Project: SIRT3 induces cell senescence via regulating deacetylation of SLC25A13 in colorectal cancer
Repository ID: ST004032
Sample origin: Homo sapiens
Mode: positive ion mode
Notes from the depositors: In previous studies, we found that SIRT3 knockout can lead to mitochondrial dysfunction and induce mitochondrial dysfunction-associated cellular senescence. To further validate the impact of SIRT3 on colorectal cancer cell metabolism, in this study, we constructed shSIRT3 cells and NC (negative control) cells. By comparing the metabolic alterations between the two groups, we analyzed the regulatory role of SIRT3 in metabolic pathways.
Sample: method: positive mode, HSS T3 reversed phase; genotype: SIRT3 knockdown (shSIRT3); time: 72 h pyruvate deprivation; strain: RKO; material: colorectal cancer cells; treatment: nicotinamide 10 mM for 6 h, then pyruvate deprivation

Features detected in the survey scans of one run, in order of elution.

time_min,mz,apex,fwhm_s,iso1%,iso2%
8.25,328.1982,1.7e6,4,53,-
8.25,278.1842,1.5e6,4,-,-
8.25,142.0857,1.2e6,5,-,-
8.25,170.0804,1.1e6,6,-,-
8.25,326.2058,1.1e6,6,-,-
8.25,142.0645,1.0e6,4,-,-
8.25,115.0538,1.0e6,4,-,-
8.25,216.0857,9.8e5,4,-,-
8.25,221.0909,9.6e5,4,-,-
8.25,307.1306,8.9e5,5,-,-
8.25,410.1888,8.3e5,3,-,-
8.25,473.1757,8.2e5,5,-,-
8.25,260.0901,6.8e5,7,-,-
8.25,417.1035,5.6e5,4,-,-
8.25,446.2360,5.2e5,5,-,-
8.25,519.1730,5.0e5,5,-,-
8.25,365.2101,4.9e5,5,-,-
8.25,323.1023,4.2e5,4,-,-
8.27,283.1737,1.5e6,5,-,-
8.27,427.1550,1.4e6,4,-,-
8.27,333.0734,1.3e6,4,-,-
8.27,244.0804,1.3e6,4,-,-
8.27,306.6022,9.8e5,5,-,-
8.27,242.0335,9.0e5,100,-,-
8.27,383.2268,8.0e5,5,-,-
8.27,305.1552,6.1e5,5,-,-
8.27,174.0754,4.8e5,4,-,-
8.27,317.1947,4.0e5,5,-,-
8.27,360.2108,3.1e5,4,-,-
8.27,88.0395,3.0e5,16,-,-
8.28,86.0603,2.6e6,155,-,-
8.28,179.0365,2.5e6,5,-,-
8.28,505.2480,1.3e6,6,24,-
8.28,295.1637,7.4e5,8,-,-
8.28,320.5891,6.8e5,4,-,-
8.28,328.2214,5.8e5,6,-,-
8.28,211.1067,4.0e5,4,-,-
8.28,339.1533,3.9e5,6,-,-
8.28,302.2057,3.5e5,5,-,-
8.30,335.1042,4.8e6,5,17,-
8.30,350.2050,3.0e6,5,39,-
8.30,236.6177,2.2e6,4,-,-
8.30,146.0805,1.1e6,6,-,-
8.30,161.1066,1.1e6,3,-,-
8.30,135.0469,1.1e6,4,-,-
8.30,472.2278,9.6e5,4,-,-
8.30,150.1271,7.7e5,8,-,-
8.30,699.4023,7.4e5,4,-,-
8.30,404.1103,7.2e5,4,-,-
8.30,263.1399,7.0e5,7,-,-
8.30,338.1326,4.6e5,4,-,-
8.32,614.2869,2.8e6,5,59,-
8.32,295.1274,2.2e6,5,-,-
8.32,289.1202,1.7e6,6,-,-
8.32,320.1589,8.6e5,5,-,-
8.32,265.1533,7.7e5,6,-,-
8.32,309.1430,7.6e5,5,-,-
8.32,279.0454,6.6e5,5,-,-
8.32,292.1308,6.0e5,4,-,-
8.32,197.1276,5.5e5,7,-,-
8.32,115.0751,4.7e5,23,-,-
8.32,277.0839,3.6e5,6,-,-
8.32,433.2455,3.0e5,4,-,-
8.33,459.1271,3.4e6,5,18,-
8.33,251.0473,3.2e6,5,-,-
8.33,155.1536,2.6e6,4,-,-
8.33,275.0471,2.5e6,4,-,-
8.33,245.1848,2.2e6,9,13,-
8.33,332.8699,1.7e6,5,60,-
8.33,172.0597,1.4e6,4,-,-
8.33,344.2262,1.1e6,4,-,-
8.33,320.1225,7.4e5,4,-,-
8.33,691.3234,6.1e5,4,78,-
8.33,346.1955,4.6e5,6,-,-
8.33,498.8015,4.4e5,4,-,-
8.33,327.1997,4.4e5,4,-,-
8.33,296.0917,3.4e5,4,-,-
8.35,233.0580,8.7e5,6,-,-
8.35,272.1843,8.2e5,4,-,-
8.35,168.0647,4.5e5,117,-,-
8.35,385.2426,3.8e5,4,-,-
8.35,243.2055,3.3e5,4,-,-
8.36,130.1586,1.4e6,5,-,-
8.36,90.5260,8.9e5,114,-,-
8.36,464.1676,4.9e5,6,-,-
8.36,143.1061,4.0e5,10,-,-
8.38,388.2520,8.6e5,4,-,-
8.38,206.0473,8.5e5,5,-,-
8.38,278.1009,6.5e5,4,-,-
8.38,259.0734,5.1e5,4,-,-
8.38,142.0493,4.7e5,7,-,-
8.38,374.2264,3.1e5,6,-,-
8.38,372.2180,3.0e5,8,-,-
8.39,279.1359,5.3e6,4,12,-
8.39,149.0737,4.6e6,4,6,-
8.39,261.1256,2.1e6,4,-,-
8.39,301.1177,1.7e6,4,-,-
8.39,194.0473,1.0e6,5,-,-
8.39,262.1095,7.8e5,4,-,-
8.39,229.0630,5.1e5,4,-,-
8.39,136.0751,4.8e5,33,-,-
8.39,111.5216,3.2e5,12,-,-
8.39,276.2155,3.0e5,4,-,-
8.41,457.1096,3.2e6,5,17,-
8.41,211.1431,8.7e5,5,-,-
8.41,99.5312,7.6e5,99,-,-
8.41,307.1306,6.9e5,15,-,-
8.41,287.0681,5.8e5,5,-,-
8.41,416.1307,5.5e5,4,-,-
8.41,110.5216,4.9e5,13,-,-
8.41,399.1256,4.7e5,4,-,-
8.41,249.1561,4.5e5,4,-,-
8.41,117.1020,4.2e5,4,-,-
8.41,406.1621,3.2e5,5,-,-
8.43,252.1217,4.6e6,9,16,-
8.43,149.0261,1.3e6,4,-,-
8.43,318.1432,1.0e6,7,-,-
8.43,432.2781,5.3e5,4,-,-
8.43,333.1637,3.1e5,6,-,-
8.44,127.0385,4.3e6,107,-,-
8.44,244.0803,3.2e6,5,14,-
8.44,357.2126,1.8e6,4,42,-
8.44,226.0699,1.4e6,5,-,-
8.44,160.0961,1.4e6,5,-,-
8.44,460.2518,8.9e5,6,23,-
8.44,254.1009,6.8e5,4,-,-
8.44,180.0647,6.6e5,8,-,-
8.44,198.0751,5.0e5,6,-,-
8.44,713.4181,3.7e5,4,-,-
8.44,278.0679,3.6e5,6,-,-
8.46,404.1101,1.5e6,5,-,-
8.46,202.0888,1.3e6,4,-,-
8.46,779.4233,1.1e6,10,-,-
8.46,216.0856,8.4e5,7,-,-
8.46,768.9645,8.1e5,7,-,-
8.46,705.1352,8.1e5,14,-,-
8.46,769.0555,7.8e5,9,-,-
8.46,779.8788,6.9e5,10,-,-
8.46,190.1217,5.7e5,4,-,-
8.46,952.4044,5.5e5,12,96,-
8.46,845.9607,5.2e5,10,-,-
8.46,952.8506,3.6e5,8,-,-
8.48,779.6051,1.5e6,9,-,-
8.48,714.5553,1.5e6,9,75,-
8.48,705.2190,1.4e6,8,-,-
8.48,779.6964,1.2e6,8,-,-
8.48,705.0515,1.2e6,9,-,-
8.48,659.8210,1.1e6,11,-,-
8.48,230.0446,1.1e6,5,-,-
8.48,769.2374,9.9e5,11,-,-
8.48,714.9731,9.5e5,7,-,-
8.48,769.3299,8.5e5,9,-,-
8.48,659.6670,8.0e5,10,-,-
8.48,145.0682,7.0e5,5,-,-
8.48,660.0520,5.7e5,12,-,-
8.48,130.9659,5.6e5,61,-,-
8.48,857.1655,5.5e5,8,144,-
8.48,320.6984,4.9e5,13,57,-
8.48,769.4196,4.5e5,12,-,-
8.48,779.9706,4.4e5,14,-,-
8.48,952.2936,4.0e5,9,161,-
8.48,320.9492,3.4e5,16,-,-
8.49,208.0628,3.5e6,6,8,5
8.49,150.0576,2.1e6,5,14,-
8.49,279.1690,1.6e6,8,18,-
8.49,659.7441,1.2e6,6,-,-
8.49,857.4661,1.2e6,6,-,-
8.49,714.4716,1.1e6,10,115,-
8.49,174.0575,1.0e6,4,-,-
8.49,146.0360,9.7e5,4,-,-
8.49,651.0495,9.6e5,6,-,-
8.49,659.8980,9.6e5,8,-,-
8.49,133.0312,9.4e5,4,-,-
8.49,167.0807,8.9e5,5,-,-
8.49,104.0528,8.7e5,4,-,-
8.49,659.5894,7.4e5,9,-,-
8.49,187.1220,7.3e5,4,-,-
8.49,952.5164,7.0e5,7,-,-
8.49,341.1148,6.3e5,6,-,-
8.49,479.1782,5.6e5,5,-,-
8.49,714.3877,5.6e5,10,-,-
8.49,705.4693,4.8e5,12,-,-
8.49,651.2030,4.8e5,8,-,-
8.49,190.0524,4.7e5,5,-,-
8.49,846.0607,4.7e5,9,-,-
8.49,845.7605,4.7e5,4,73,-
8.49,846.1615,4.4e5,8,-,-
8.49,476.3042,4.3e5,4,-,-
8.49,768.8727,4.1e5,13,-,-
8.51,779.5141,1.4e6,11,-,-
8.51,159.0644,1.1e6,6,-,-
8.51,779.7879,1.1e6,13,-,-
8.51,857.3651,1.1e6,9,-,-
8.51,420.7244,9.2e5,4,55,-
8.51,241.1082,9.0e5,4,-,-
8.51,650.9715,8.9e5,7,-,-
8.51,650.8944,6.8e5,8,-,-
8.51,704.9683,5.4e5,11,174,-
8.51,154.1219,5.2e5,5,-,-
8.51,117.0366,3.1e5,4,-,-
